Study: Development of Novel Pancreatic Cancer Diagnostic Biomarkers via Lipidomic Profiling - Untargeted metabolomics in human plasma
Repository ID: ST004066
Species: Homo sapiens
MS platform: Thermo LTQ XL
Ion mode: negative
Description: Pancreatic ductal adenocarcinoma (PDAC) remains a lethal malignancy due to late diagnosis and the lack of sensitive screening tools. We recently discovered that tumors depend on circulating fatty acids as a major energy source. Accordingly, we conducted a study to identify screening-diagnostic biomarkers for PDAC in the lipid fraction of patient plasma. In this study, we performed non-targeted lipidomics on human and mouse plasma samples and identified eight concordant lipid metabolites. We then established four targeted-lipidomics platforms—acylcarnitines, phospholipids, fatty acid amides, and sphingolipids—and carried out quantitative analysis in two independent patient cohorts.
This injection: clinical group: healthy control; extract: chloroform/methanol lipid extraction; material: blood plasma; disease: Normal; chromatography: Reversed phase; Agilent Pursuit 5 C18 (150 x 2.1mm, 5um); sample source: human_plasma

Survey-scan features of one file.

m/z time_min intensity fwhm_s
201.1 5.38 6.5e4 9
187.1 5.41 7.9e4 4
139.0 5.47 9.0e4 46
165.0 5.47 6.0e4 31
405.3 5.48 1.3e5 6
419.3 5.48 1.1e5 6
433.3 5.48 9.8e4 6
447.4 5.48 8.9e4 7
391.3 5.48 7.6e4 5
91.0 5.48 5.7e4 24
461.4 5.48 5.6e4 8
885.5 5.53 1.1e5 11
201.1 5.53 3.5e4 6
465.3 5.57 3.6e4 5
861.5 5.58 4.3e4 7
213.0 5.63 3.3e4 7
355.3 5.76 4.7e4 9
271.2 5.76 4.0e4 10
381.3 5.81 4.2e4 3
201.1 5.83 5.0e4 30
257.2 5.83 5.0e4 20
117.0 5.83 4.0e4 20
159.1 5.83 3.3e4 6
341.3 5.85 3.2e4 35
181.0 5.91 4.8e4 38
257.2 5.92 5.1e4 5
103.0 5.92 4.1e4 27
271.2 6.01 5.1e4 39
257.2 6.02 6.3e4 31
327.3 6.02 3.5e4 43
719.5 6.03 1.3e5 6
643.6 6.06 5.8e4 4
425.4 6.06 3.5e4 21
293.2 6.06 3.3e4 31
201.1 6.07 6.5e4 27
243.2 6.07 6.1e4 42
91.0 6.07 3.5e4 11
215.2 6.09 5.2e4 33
201.1 6.11 6.4e4 8
745.5 6.15 1.2e5 8
215.1 6.17 4.1e4 12
243.2 6.22 5.6e4 11
173.1 6.23 1.1e5 34
173.1 6.27 1.1e5 6
201.1 6.27 7.2e4 13
145.1 6.27 4.4e4 31
187.1 6.34 7.4e4 59
215.2 6.34 4.9e4 13
159.1 6.34 4.2e4 32
91.0 6.35 3.2e4 17
733.5 6.36 4.3e4 6
138.0 6.36 3.3e4 25
169.0 6.39 2.3e4 39
173.1 6.42 1.1e5 8
131.1 6.42 2.5e4 9
383.4 6.45 2.1e4 5
800.5 6.45 2.0e4 3
250.1 6.52 1.3e5 25
824.5 6.52 1.1e5 9
239.1 6.52 1.7e4 51
293.2 6.60 2.0e4 4
327.3 6.60 1.7e4 5
826.6 6.62 2.5e4 5
747.6 6.73 2.3e5 7
187.1 6.77 1.7e4 7
850.6 6.81 7.5e4 7
762.5 6.85 1.3e4 5
773.6 6.86 1.3e4 4
776.5 6.88 1.9e4 7
233.2 6.94 8.1e3 15
826.6 6.95 1.0e5 7
187.1 7.00 1.7e4 14
115.8 7.00 8.3e3 12
802.6 7.12 1.6e5 12
155.0 7.12 6.6e3 5
746.5 7.22 1.5e4 5
828.6 7.23 4.3e4 20
138.0 7.25 1.5e4 11
187.1 7.26 3.0e4 12
131.1 7.26 1.2e4 13
852.6 7.32 3.3e4 7
722.5 7.38 2.3e5 5
764.5 7.38 3.4e4 4
772.5 7.38 2.3e4 3
271.2 7.38 2.2e4 3
395.4 7.44 6.1e4 9
115.8 7.44 2.9e4 9
367.4 7.44 2.5e4 6
113.0 7.47 7.3e5 6
748.5 7.47 4.1e5 6
423.4 7.47 5.1e4 9
299.3 7.47 3.7e4 10
243.2 7.47 3.0e4 20
139.0 7.47 3.0e4 5
383.4 7.48 2.2e4 6
437.4 7.49 3.9e4 8
257.2 7.49 3.3e4 18
369.3 7.49 2.8e4 6
698.5 7.50 7.1e4 4
381.4 7.50 6.9e4 9
409.4 7.50 5.3e4 9
327.3 7.50 3.9e4 12
271.2 7.50 3.6e4 8
313.3 7.50 3.4e4 10
355.3 7.50 3.4e4 11
341.3 7.50 3.4e4 12
285.2 7.50 3.2e4 10
229.2 7.50 3.1e4 22
215.1 7.50 2.8e4 4
117.0 7.50 2.5e4 4
243.2 7.51 4.0e4 12
187.1 7.53 3.5e4 15
271.2 7.53 3.1e4 8
285.2 7.53 2.7e4 8
257.2 7.53 2.7e4 3
313.3 7.53 2.5e4 6
173.1 7.54 3.4e4 7
169.0 7.54 2.6e4 106
201.1 7.58 3.2e4 9
293.2 7.58 1.6e4 4
215.2 7.59 2.4e4 10
138.0 7.59 2.1e4 6
775.6 7.63 5.5e4 7
778.6 7.67 1.7e4 5
878.6 7.69 2.2e4 8
115.8 7.75 8.8e3 7
805.6 7.76 4.8e4 12
804.6 7.82 1.1e5 12
806.6 7.82 1.4e4 9
233.2 7.85 8.5e3 9
854.6 7.91 6.1e4 9
855.6 7.95 2.8e4 10
239.1 7.97 1.8e4 29
251.1 7.97 1.7e4 40
313.3 7.98 1.1e4 16
131.1 7.98 1.1e4 5
250.1 8.03 1.3e5 106
830.6 8.08 9.7e4 15
233.2 8.11 8.0e3 4
173.1 8.25 6.7e4 8
215.2 8.25 2.8e4 7
243.2 8.29 3.5e4 16
215.1 8.30 3.7e4 7
201.1 8.33 5.2e4 11
243.2 8.34 3.9e4 21
257.2 8.34 3.6e4 11
181.0 8.34 2.0e4 18
750.5 8.43 3.1e4 8
91.0 8.44 2.0e4 14
251.1 8.47 1.5e4 7
856.6 8.48 3.9e4 12
173.1 8.61 1.0e5 21
201.1 8.62 5.2e4 6
138.0 8.62 3.1e4 129
173.1 8.67 1.2e5 6
229.2 8.67 5.3e4 29
243.2 8.67 4.7e4 10
159.1 8.67 4.5e4 38
145.1 8.67 4.4e4 49
313.3 8.67 2.9e4 37
293.2 8.67 2.3e4 43
327.3 8.67 2.3e4 49
131.1 8.67 2.3e4 50
341.3 8.67 1.9e4 19
201.1 8.68 5.5e4 11
215.2 8.68 4.1e4 7
173.1 8.75 9.0e4 17
803.6 8.86 4.4e4 10
829.6 8.89 2.8e4 21
251.1 8.94 1.4e4 21
832.6 9.04 3.5e4 15
856.7 9.10 1.7e4 8
855.7 9.16 2.8e4 14
91.0 9.17 2.2e4 29
239.1 9.17 1.6e4 24
243.2 9.24 3.8e4 13
638.6 9.24 2.0e4 5
173.1 9.29 1.0e5 6
157.0 9.33 1.9e4 16
243.2 9.35 5.0e4 8
215.2 9.35 4.5e4 29
173.1 9.37 1.1e5 19
201.1 9.37 5.8e4 12
130.0 9.37 2.4e4 16
175.0 9.37 2.2e4 13
187.1 9.38 7.0e4 69
243.2 9.45 4.7e4 9
169.0 9.47 2.0e4 28
243.2 9.57 4.3e4 5
215.2 9.67 3.8e4 6
173.1 9.69 9.8e4 7
201.1 9.75 5.4e4 5
215.2 9.75 4.1e4 6
173.1 9.80 1.0e5 7
215.2 9.86 4.6e4 15
201.1 10.00 6.2e4 6
285.2 10.00 3.7e4 69
157.0 10.00 2.4e4 15
243.2 10.02 4.3e4 4
201.1 10.12 5.9e4 8
